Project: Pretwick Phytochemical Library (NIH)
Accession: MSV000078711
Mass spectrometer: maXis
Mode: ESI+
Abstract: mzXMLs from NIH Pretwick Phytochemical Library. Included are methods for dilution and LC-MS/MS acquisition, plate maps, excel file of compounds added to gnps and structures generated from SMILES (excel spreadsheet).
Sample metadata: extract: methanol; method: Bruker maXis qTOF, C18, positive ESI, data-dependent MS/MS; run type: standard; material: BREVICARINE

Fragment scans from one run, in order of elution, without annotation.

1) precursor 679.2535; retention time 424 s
No.,mass/charge,Relative intensity
1,379.261,999
2,677.470,999
3,134.010,712
4,345.821,585
5,246.837,528
6,371.169,528
7,244.924,494
8,365.802,482
9,600.836,471
10,504.253,459
11,615.778,459
12,243.027,448
13,668.556,448
14,324.161,425
15,256.268,413
16,337.847,413
17,467.355,402
18,200.857,390
19,306.889,379
20,371.219,379
21,427.222,379
22,677.389,379
23,240.901,356
24,638.700,333
25,314.173,310
26,319.235,310
27,314.961,298
28,332.114,298

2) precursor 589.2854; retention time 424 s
No.,mass/charge,Relative intensity
1,573.470,999
2,550.952,931
3,184.890,913
4,507.027,913
5,223.092,741
6,387.174,723
7,212.902,706
8,260.883,706
9,264.169,706
10,363.009,689
11,169.888,672
12,346.161,672
13,163.195,655
14,584.956,655
15,395.105,637
16,578.849,637
17,518.102,620
18,534.125,620
19,167.036,603
20,349.699,603
21,366.899,586
22,525.796,586
23,193.051,551
24,226.949,551
25,587.245,534
26,414.334,517
27,586.718,500
28,587.404,500

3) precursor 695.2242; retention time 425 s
No.,mass/charge,Relative intensity
1,692.463,999
2,311.296,863
3,691.460,456
4,101.118,400
5,149.013,392
6,635.259,376
7,365.136,344
8,693.422,344
9,276.131,336
10,200.950,328
11,360.330,328
12,666.782,328
13,211.038,320
14,357.156,320
15,392.786,320
16,414.310,320
17,300.770,296
18,201.097,272
19,371.799,272
20,383.318,272
21,459.152,272
22,315.183,264
23,165.182,256
24,692.620,256
25,264.871,248
26,353.259,248
27,396.776,248
28,693.481,240

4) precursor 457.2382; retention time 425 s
No.,mass/charge,Relative intensity
1,184.888,999
2,213.146,999
3,234.040,883
4,455.194,883
5,338.187,837
6,179.072,813
7,180.206,767
8,311.298,720
9,416.842,651
10,427.000,604
11,161.140,256

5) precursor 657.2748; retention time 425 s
No.,mass/charge,Relative intensity
1,163.111,999
2,267.128,994
3,323.185,735
4,415.178,507
5,471.248,386
6,454.829,317
7,268.124,291
8,107.044,280
9,201.083,275
10,209.077,270
11,528.307,248
12,241.216,243
13,149.056,233
14,185.085,233
15,269.125,227
16,584.369,227
17,108.056,217
18,155.004,217
19,219.173,217
20,220.173,217
21,378.305,217
22,120.849,211
23,161.079,211
24,416.163,211
25,184.890,206
26,583.359,206
27,164.117,201
28,185.887,201

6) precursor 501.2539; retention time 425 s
No.,mass/charge,Relative intensity
1,215.129,999
2,486.284,964
3,139.014,875
4,279.188,821
5,184.885,803
6,204.040,785
7,468.147,749
8,251.130,660
9,470.207,625
10,173.083,607
11,229.143,607
12,457.320,518
13,385.164,464
14,277.906,446
15,426.149,410
16,453.129,375
17,430.111,303
18,111.989,250
19,183.114,89

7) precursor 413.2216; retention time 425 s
No.,mass/charge,Relative intensity
1,260.237,999
2,286.121,999
3,357.284,976
4,165.084,932
5,396.420,866
6,260.957,799
7,411.273,732
8,289.064,710
9,371.162,688
10,297.270,599
11,185.134,533
12,372.163,444
13,211.079,289
14,191.002,111

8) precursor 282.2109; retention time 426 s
No.,mass/charge,Relative intensity
1,105.071,999
2,107.084,756
3,240.262,710
4,142.124,625
5,149.151,570
6,125.092,532
7,265.257,514
8,150.135,486
9,111.129,476
10,167.136,467
11,121.108,448
12,111.076,439
13,114.122,430
14,97.067,420
15,266.087,420
16,98.071,401
17,209.889,392
18,114.071,383
19,163.149,373
20,126.095,355
21,184.206,336
22,123.909,308
23,109.100,299
24,184.958,299
25,114.094,280
26,153.125,271
27,265.231,233
28,227.909,168

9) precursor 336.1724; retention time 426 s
No.,mass/charge,Relative intensity
1,224.128,999
2,195.086,457
3,225.128,270
4,136.109,134
5,152.108,125
6,150.092,108
7,194.082,106
8,110.099,77
9,164.105,76
10,239.100,72
11,113.059,70
12,134.061,68
13,215.079,66
14,153.110,65
15,241.272,65
16,218.008,64
17,103.107,62
18,142.133,61
19,226.145,61
20,122.095,60
21,161.132,60
22,111.081,57
23,123.126,57
24,137.090,57
25,96.977,56
26,123.069,56
27,129.911,56
28,153.127,56

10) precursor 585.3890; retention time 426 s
No.,mass/charge,Relative intensity
1,304.259,999
2,305.265,268
3,306.260,105
4,232.181,76
5,301.143,75
6,224.885,74
7,261.211,67
8,103.850,63
9,534.355,60
10,129.993,59
11,582.384,59
12,258.833,57
13,184.882,55
14,306.273,54
15,96.924,53
16,165.125,53
17,269.252,53
18,312.282,53
19,226.949,49
20,302.138,49
21,371.219,49
22,566.580,49
23,272.955,47
24,296.934,47
25,301.081,45
26,356.085,45
27,121.092,43
28,288.709,43

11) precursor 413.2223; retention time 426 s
No.,mass/charge,Relative intensity
1,367.925,999
2,351.353,877
3,371.185,824
4,153.122,789
5,140.138,754
6,368.032,666
7,213.146,631
8,158.007,578
9,383.221,491
10,408.996,456
11,411.330,368
12,132.080,263
13,107.965,228

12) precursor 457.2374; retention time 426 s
No.,mass/charge,Relative intensity
1,122.089,999
2,162.096,922
3,205.088,884
4,260.115,864
5,184.884,845
6,162.903,826
7,185.885,807
8,101.060,788
9,176.991,653
10,455.305,634
11,268.107,442
12,348.271,423
13,169.841,346
14,121.123,231
15,331.142,173

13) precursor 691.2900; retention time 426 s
No.,mass/charge,Relative intensity
1,689.523,999
2,413.257,715
3,222.168,634
4,553.534,621
5,365.988,594
6,313.193,540
7,659.003,540
8,386.192,513
9,689.387,500
10,263.183,486
11,353.251,486
12,144.933,472
13,645.453,472
14,201.094,459
15,392.250,459
16,373.139,445
17,512.262,445
18,226.946,432
19,294.145,432
20,621.416,432
21,672.374,432
22,647.295,418
23,327.228,405
24,677.452,405
25,202.024,391
26,313.166,378
27,632.959,378
28,280.160,364

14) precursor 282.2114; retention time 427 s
No.,mass/charge,Relative intensity
1,135.117,999
2,111.080,786
3,97.066,708
4,240.271,595
5,107.084,581
6,96.079,567
7,128.110,510
8,97.101,503
9,100.076,489
10,163.154,482
11,159.077,397
12,109.101,390
13,142.157,390
14,140.136,376
15,113.964,369
16,125.096,361
17,108.087,354
18,110.103,354
19,233.167,354
20,114.090,319
21,131.112,319
22,96.879,312
23,139.108,312
24,241.275,312
25,95.083,298
26,149.134,298
27,111.115,283
28,129.950,283

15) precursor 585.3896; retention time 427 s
No.,mass/charge,Relative intensity
1,304.260,999
2,305.264,509
3,302.149,201
4,301.136,161
5,171.010,130
6,245.077,111
7,583.354,109
8,307.276,102
9,252.276,97
10,133.090,95
11,301.201,95
12,197.118,90
13,303.118,90
14,420.294,85
15,277.270,80
16,286.825,80
17,583.465,80
18,371.135,78
19,517.432,71
20,569.383,69
21,339.334,66
22,543.137,64
23,240.919,52
24,294.323,52
25,308.177,45
26,346.198,43
27,466.469,38
28,179.030,36

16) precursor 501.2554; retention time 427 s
No.,mass/charge,Relative intensity
1,353.173,999
2,474.299,982
3,199.034,892
4,181.126,874
5,256.893,874
6,306.840,874
7,271.156,856
8,262.109,838
9,166.101,821
10,197.957,821
11,252.875,821
12,381.342,821
13,499.344,821
14,378.123,803
15,158.964,785
16,217.042,767
17,390.431,749
18,463.156,732
19,483.252,732
20,197.083,714
21,400.010,678
22,403.009,678
23,111.081,660
24,175.986,660
25,289.190,660
26,368.089,660
27,390.191,660
28,437.214,660

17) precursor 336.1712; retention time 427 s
No.,mass/charge,Relative intensity
1,224.129,999
2,195.089,680
3,150.092,609
4,163.984,354
5,194.081,354
6,154.083,340
7,297.335,283
8,152.109,262
9,206.118,248
10,190.158,234
11,256.271,234
12,154.121,184
13,295.109,170
14,305.712,170
15,136.122,135
16,196.911,128
17,273.885,35
18,293.340,35

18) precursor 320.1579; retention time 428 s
No.,mass/charge,Relative intensity
1,110.086,999
2,303.156,398
3,185.890,300
4,193.012,177
5,154.806,150
6,269.772,44

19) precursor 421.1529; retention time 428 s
No.,mass/charge,Relative intensity
1,153.052,999
2,309.128,563
3,140.044,422
4,221.113,352
5,149.022,289
6,305.176,281
7,152.812,274
8,123.029,267
9,198.007,260
10,315.293,260
11,174.082,253
12,359.310,246
13,365.174,246
14,376.321,239
15,172.063,232
16,154.035,211
17,364.197,204
18,153.095,197
19,310.137,176
20,180.123,120
21,179.048,70
22,339.216,70

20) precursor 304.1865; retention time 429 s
No.,mass/charge,Relative intensity
1,212.234,999
2,241.237,458
3,272.104,395
4,244.133,333
5,165.904,312
6,215.184,312
7,128.041,52

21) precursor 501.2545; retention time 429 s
No.,mass/charge,Relative intensity
1,156.983,999
2,185.917,999
3,160.121,958
4,151.075,938
5,181.113,938
6,191.930,897
7,230.948,897
8,266.146,897
9,245.076,877
10,463.340,856
11,211.064,836
12,127.109,795
13,465.820,795
14,487.022,775
15,497.984,775
16,126.914,713
17,371.031,713
18,455.215,713
19,184.885,693
20,323.294,693
21,499.366,652
22,148.959,632
23,337.083,632
24,322.897,611
25,473.679,571
26,253.188,550
27,367.131,550
28,495.345,550

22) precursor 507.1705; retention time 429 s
No.,mass/charge,Relative intensity
1,197.076,999
2,505.342,769
3,179.068,672
4,183.065,460
5,177.141,416
6,153.088,398
7,219.064,398
8,335.145,398
9,492.121,389
10,167.203,380
11,433.440,371
12,447.293,371
13,147.116,362
14,505.424,354
15,341.210,327
16,395.160,327
17,421.250,327
18,467.286,327
19,504.398,327
20,184.893,318
21,135.079,300
22,151.075,300
23,223.142,292
24,121.099,283
25,176.060,283
26,109.099,274
27,133.065,265
28,275.113,265

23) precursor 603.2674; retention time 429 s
No.,mass/charge,Relative intensity
1,194.980,999
2,304.353,876
3,365.132,876
4,155.044,824
5,207.884,789
6,601.343,789
7,228.165,753
8,365.444,736
9,226.098,701
10,389.162,701
11,534.341,701
12,557.394,701
13,601.168,701
14,265.961,683
15,295.324,666
16,243.117,648
17,471.222,631
18,590.553,631
19,601.468,631
20,249.077,614
21,178.990,596
22,268.750,578
23,366.800,578
24,469.017,561
25,520.806,561
26,563.382,543
27,186.077,526
28,327.152,508

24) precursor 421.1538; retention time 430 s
No.,mass/charge,Relative intensity
1,153.054,999
2,184.887,692
3,309.129,535
4,150.030,430
5,365.200,430
6,419.288,386
7,154.054,368
8,196.068,368
9,361.231,368
10,334.828,324
11,294.845,307
12,253.076,272
13,322.146,263
14,361.751,158
15,171.062,114
16,310.077,114
17,361.203,114
18,249.099,105
19,361.312,105
20,225.028,44
21,393.141,44

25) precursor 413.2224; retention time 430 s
No.,mass/charge,Relative intensity
1,153.055,999
2,138.014,876
3,193.045,670
4,326.778,575
5,225.108,561
6,116.971,547
7,100.040,533
8,149.025,533
9,332.708,520
10,371.164,520
11,406.801,493
12,409.273,479
13,144.899,465
14,378.084,451
15,394.120,451
16,276.011,438
17,154.052,424
18,304.130,424
19,172.053,397
20,129.082,383
21,296.200,383
22,410.938,356
23,308.128,328
24,349.178,260
25,395.469,178
26,338.384,150

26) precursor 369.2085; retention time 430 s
No.,mass/charge,Relative intensity
1,135.088,999
2,179.176,757
3,357.152,741
4,184.874,693
5,324.318,564
6,236.972,548
7,347.729,370
8,283.277,209
9,239.195,193
10,231.897,81

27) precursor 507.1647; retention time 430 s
No.,mass/charge,Relative intensity
1,505.333,999
2,169.810,637
3,197.076,615
4,207.064,615
5,181.118,538
6,392.222,472
7,438.359,472
8,505.276,461
9,421.239,450
10,135.111,439
11,242.844,439
12,278.022,439
13,447.250,439
14,213.108,428
15,443.160,428
16,184.889,406
17,236.136,406
18,98.962,395
19,179.068,395
20,281.160,395
21,315.165,395
22,182.097,373
23,374.158,373
24,182.119,362
25,186.884,351
26,344.131,351
27,463.173,340
28,256.004,329

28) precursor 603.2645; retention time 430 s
No.,mass/charge,Relative intensity
1,196.976,999
2,180.987,927
3,158.004,892
4,123.122,856
5,164.987,767
6,107.963,731
7,471.239,731
8,543.382,695
9,312.985,642
10,194.988,624
11,228.998,624
12,243.887,624
13,279.165,606
14,517.101,589
15,195.061,553
16,226.940,553
17,299.253,553
18,346.783,553
19,401.212,553
20,164.921,517
21,247.889,517
22,350.838,517
23,371.158,500
24,457.217,500
25,599.724,500
26,329.236,482
27,601.440,482
28,218.923,464

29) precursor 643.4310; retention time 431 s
No.,mass/charge,Relative intensity
1,121.013,999
2,373.292,709
3,153.009,669
4,311.291,529
5,122.013,509
6,283.262,489
7,641.443,479
8,300.787,469
9,135.070,460
10,155.064,460
11,312.292,460
12,392.305,439
13,393.295,439
14,284.269,429
15,136.082,420
16,156.019,420
17,137.007,410
18,304.255,410
19,307.220,410
20,155.014,389
21,562.338,389
22,641.928,389
23,310.217,360
24,391.336,360
25,394.156,340
26,418.830,340
27,428.107,340
28,431.345,340

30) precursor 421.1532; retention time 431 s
No.,mass/charge,Relative intensity
1,153.053,999
2,171.065,654
3,125.056,612
4,135.043,337
5,108.056,266
6,209.117,216
7,99.881,208
8,170.997,200
9,107.053,187
10,156.946,183
11,284.152,171
12,361.230,171
13,229.134,162
14,309.127,154
15,227.204,150
16,249.104,146
17,97.063,137
18,310.136,133
19,419.283,129
20,154.058,125
21,203.026,125
22,184.887,121
23,405.189,117
24,364.258,87
25,415.213,67
26,367.763,21

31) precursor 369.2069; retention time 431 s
No.,mass/charge,Relative intensity
1,311.154,999
2,283.260,684
3,324.064,684
4,309.205,613
5,242.119,578
6,287.152,561
7,169.108,508
8,352.111,491
9,315.155,403
10,334.883,333
11,219.202,280

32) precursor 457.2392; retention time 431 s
No.,mass/charge,Relative intensity
1,182.890,999
2,210.980,910
3,402.286,844
4,441.293,777
5,200.860,733
6,252.883,733
7,336.031,710
8,371.158,622
9,143.000,111
10,224.877,111

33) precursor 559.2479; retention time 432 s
No.,mass/charge,Relative intensity
1,361.869,999
2,242.847,980
3,309.121,923
4,291.890,791
5,101.060,772
6,158.964,772
7,342.243,754
8,421.253,754
9,199.137,735
10,103.990,697
11,371.081,697
12,376.174,697
13,136.045,678
14,196.930,678
15,257.071,678
16,557.342,678
17,184.885,659
18,311.291,659
19,555.825,659
20,238.131,641
21,97.096,622
22,556.431,565
23,186.988,528
24,556.262,490
25,371.165,452
26,425.336,396
27,251.994,320
28,556.168,170

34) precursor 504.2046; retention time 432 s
No.,mass/charge,Relative intensity
1,501.367,999
2,502.375,458
3,502.310,421
4,460.154,360
5,184.887,353
6,135.116,346
7,485.201,346
8,161.061,338
9,207.142,330
10,171.808,315
11,145.004,308
12,197.076,308
13,269.079,308
14,133.067,300
15,252.880,300
16,276.842,285
17,114.100,278
18,371.161,278
19,488.921,278
20,236.130,270
21,348.186,263
22,306.220,225
23,332.175,218
24,360.258,218
25,445.308,218
26,181.115,203
27,390.187,203
28,501.944,173

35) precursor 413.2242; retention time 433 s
No.,mass/charge,Relative intensity
1,153.061,999
2,371.165,906
3,103.061,814
4,396.428,721
5,231.789,536
6,128.958,500
7,277.233,500
8,367.410,425
9,254.160,314
10,245.843,93

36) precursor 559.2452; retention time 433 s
No.,mass/charge,Relative intensity
1,157.130,999
2,556.338,836
3,264.150,817
4,293.985,817
5,371.250,763
6,242.851,745
7,170.041,727
8,213.099,727
9,260.118,727
10,237.107,708
11,348.204,708
12,457.320,708
13,226.958,690
14,161.985,672
15,278.869,672
16,282.323,599
17,290.230,599
18,423.270,581
19,298.328,563
20,256.230,509
21,487.083,490
22,303.347,454
23,499.375,454
24,557.394,454
25,387.354,418
26,425.332,381
27,249.147,309
28,308.834,309

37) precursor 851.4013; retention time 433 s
No.,mass/charge,Relative intensity
1,807.998,999
2,447.899,719
3,536.861,719
4,158.968,706
5,337.957,706
6,436.233,692
7,361.725,653
8,399.194,653
9,277.926,640
10,515.356,613
11,123.942,600
12,343.120,586
13,404.324,586
14,379.921,573
15,226.954,546
16,670.064,519
17,682.621,519
18,238.928,506
19,603.336,506
20,320.862,493
21,218.920,480
22,480.718,480
23,563.982,480
24,491.773,466
25,286.205,453
26,452.760,453
27,471.239,453
28,535.428,453

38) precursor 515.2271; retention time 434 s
No.,mass/charge,Relative intensity
1,419.226,999
2,466.757,999
3,119.083,958
4,209.084,958
5,225.055,937
6,320.872,916
7,512.396,895
8,208.059,854
9,469.314,854
10,171.070,812
11,189.057,791
12,181.081,749
13,184.885,749
14,185.077,749
15,373.147,729
16,341.007,708
17,205.082,666
18,301.868,666
19,365.007,646
20,211.079,624
21,421.907,624
22,467.350,624
23,199.135,604
24,207.067,604
25,416.220,562
26,101.064,520
27,504.132,520
28,508.386,500

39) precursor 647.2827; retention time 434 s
No.,mass/charge,Relative intensity
1,335.217,999
2,121.008,142
3,337.107,134
4,391.305,101
5,336.225,96
6,367.169,91
7,373.831,87
8,104.962,80
9,120.985,80
10,216.984,80
11,104.071,72
12,152.999,71
13,154.001,71
14,339.290,71
15,138.981,69
16,323.251,69
17,285.112,68
18,337.227,68
19,645.558,68
20,496.315,66
21,179.051,65
22,334.082,65
23,419.234,63
24,392.305,61
25,596.351,61
26,336.133,60
27,338.879,60
28,347.213,60

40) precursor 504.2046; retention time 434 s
No.,mass/charge,Relative intensity
1,184.886,999
2,502.387,814
3,501.373,611
4,502.318,555
5,214.898,472
6,435.140,472
7,205.056,462
8,254.154,462
9,135.084,453
10,327.037,426
11,162.129,407
12,249.115,407
13,253.133,407
14,255.141,407
15,390.183,407
16,442.147,407
17,232.071,389
18,236.129,389
19,264.201,389
20,419.324,389
21,444.303,389
22,153.956,379
23,332.182,379
24,501.332,379
25,247.093,361
26,306.830,361
27,395.311,361
28,163.110,351

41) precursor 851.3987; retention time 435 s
No.,mass/charge,Relative intensity
1,124.933,999
2,370.893,942
3,487.843,922
4,335.224,884
5,537.363,865
6,319.156,845
7,539.367,845
8,514.683,826
9,344.818,749
10,787.548,730
11,538.424,711
12,586.926,711
13,779.537,711
14,140.954,692
15,549.365,672
16,538.393,653
17,559.176,653
18,587.114,653
19,425.139,634
20,466.739,634
21,535.718,634
22,338.114,615
23,521.796,615
24,780.587,615
25,337.861,596
26,368.185,596
27,504.342,596
28,109.974,576

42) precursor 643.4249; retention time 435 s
No.,mass/charge,Relative intensity
1,335.221,999
2,121.015,334
3,641.433,300
4,171.015,278
5,336.215,225
6,269.886,203
7,362.926,195
8,332.785,184
9,153.001,173
10,173.018,173
11,185.085,173
12,284.256,169
13,164.982,165
14,172.113,165
15,215.070,165
16,640.431,165
17,139.070,161
18,298.909,161
19,183.018,158
20,214.834,154
21,411.483,154
22,137.007,150
23,216.925,150
24,279.085,150
25,391.303,150
26,279.165,146
27,283.260,146
28,376.792,146

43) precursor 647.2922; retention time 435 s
No.,mass/charge,Relative intensity
1,335.219,999
2,336.225,299
3,153.009,116
4,224.097,107
5,226.942,101
6,166.088,97
7,443.307,93
8,119.005,90
9,184.874,90
10,121.016,88
11,138.983,88
12,186.901,88
13,337.224,88
14,323.197,86
15,334.369,86
16,243.732,84
17,336.144,84
18,346.783,84
19,137.033,82
20,334.293,80
21,167.085,78
22,343.175,76
23,123.106,74
24,180.853,74
25,372.274,74
26,311.126,72
27,534.056,71
28,148.066,69

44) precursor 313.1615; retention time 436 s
No.,mass/charge,Relative intensity
1,99.044,999
2,127.038,401
3,283.129,340
4,296.292,250
5,179.102,242
6,176.964,235
7,101.062,189
8,182.904,38
9,265.834,38

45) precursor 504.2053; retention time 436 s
No.,mass/charge,Relative intensity
1,501.375,999
2,173.033,919
3,236.122,902
4,180.134,886
5,335.160,822
6,237.104,806
7,149.095,774
8,218.075,758
9,107.079,741
10,320.865,741
11,259.127,709
12,218.117,693
13,99.051,677
14,444.307,677
15,496.816,644
16,162.981,628
17,163.111,628
18,209.123,628
19,445.308,628
20,306.164,596
21,381.194,596
22,371.165,580
23,473.445,564
24,209.011,532
25,333.170,532
26,335.214,516
27,463.204,516
28,502.324,516

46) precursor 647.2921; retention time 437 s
No.,mass/charge,Relative intensity
1,284.800,999
2,371.189,957
3,253.862,936
4,288.943,936
5,171.010,914
6,415.778,914
7,122.012,893
8,373.291,893
9,409.850,893
10,107.963,872
11,172.008,872
12,406.224,872
13,291.098,829
14,407.295,829
15,471.110,829
16,306.903,808
17,137.006,787
18,251.092,787
19,394.326,787
20,490.824,787
21,607.420,787
22,375.291,744
23,462.013,744
24,385.269,723
25,394.208,723
26,567.300,723
27,304.155,702
28,304.374,702

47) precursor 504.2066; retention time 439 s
No.,mass/charge,Relative intensity
1,254.138,999
2,502.342,872
3,448.261,824
4,502.387,824
5,189.111,729
6,136.913,714
7,334.293,714
8,501.375,698
9,130.995,682
10,307.116,682
11,378.320,682
12,163.134,634
13,248.099,602
14,372.163,587
15,202.021,571
16,238.135,539
17,335.120,523
18,460.308,507
19,500.751,507
20,392.207,491
21,132.991,460
22,367.101,460
23,463.195,460
24,184.893,444
25,363.169,444
26,371.165,444
27,444.322,444
28,435.394,428

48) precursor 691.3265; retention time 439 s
No.,mass/charge,Relative intensity
1,487.338,999
2,655.406,892
3,578.528,874
4,689.540,838
5,184.888,820
6,174.908,802
7,324.154,784
8,689.485,784
9,357.148,749
10,226.953,731
11,577.394,696
12,129.993,660
13,297.181,660
14,441.018,660
15,688.415,660
16,284.938,642
17,285.815,642
18,313.225,642
19,623.287,642
20,688.452,624
21,252.871,606
22,300.121,606
23,279.228,588
24,367.189,571
25,689.377,571
26,600.202,553
27,359.209,535
28,399.210,535

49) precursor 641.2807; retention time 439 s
No.,mass/charge,Relative intensity
1,283.260,999
2,606.910,622
3,158.982,575
4,153.001,556
5,138.021,547
6,284.264,547
7,271.150,537
8,255.240,528
9,605.411,528
10,371.171,518
11,639.376,509
12,373.293,490
13,389.284,481
14,515.781,452
15,443.215,443
16,121.010,434
17,156.998,434
18,606.874,434
19,299.849,424
20,226.973,415
21,122.020,405
22,213.149,405
23,367.784,405
24,171.011,377
25,269.873,377
26,145.953,368
27,178.027,368
28,311.291,368

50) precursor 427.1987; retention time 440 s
No.,mass/charge,Relative intensity
1,186.088,999
2,162.974,848
3,311.294,791
4,338.337,716
5,136.082,698
6,259.137,641
7,123.956,622
8,178.088,622
9,171.075,603
10,284.138,565
11,409.137,565
12,192.148,528
13,385.187,509
14,375.928,490
15,425.283,358
16,146.008,245
17,185.009,189
18,382.789,94

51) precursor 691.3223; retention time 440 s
No.,mass/charge,Relative intensity
1,688.457,999
2,607.425,933
3,470.790,916
4,629.411,849
5,483.073,832
6,630.463,799
7,302.207,749
8,687.846,749
9,606.435,699
10,309.996,683
11,271.100,666
12,437.285,666
13,515.293,666
14,410.103,649
15,165.138,632
16,313.197,632
17,675.603,632
18,311.294,616
19,107.963,600
20,414.772,583
21,312.289,566
22,276.147,550
23,520.674,550
24,173.151,533
25,184.885,533
26,331.138,533
27,477.303,533
28,573.351,533
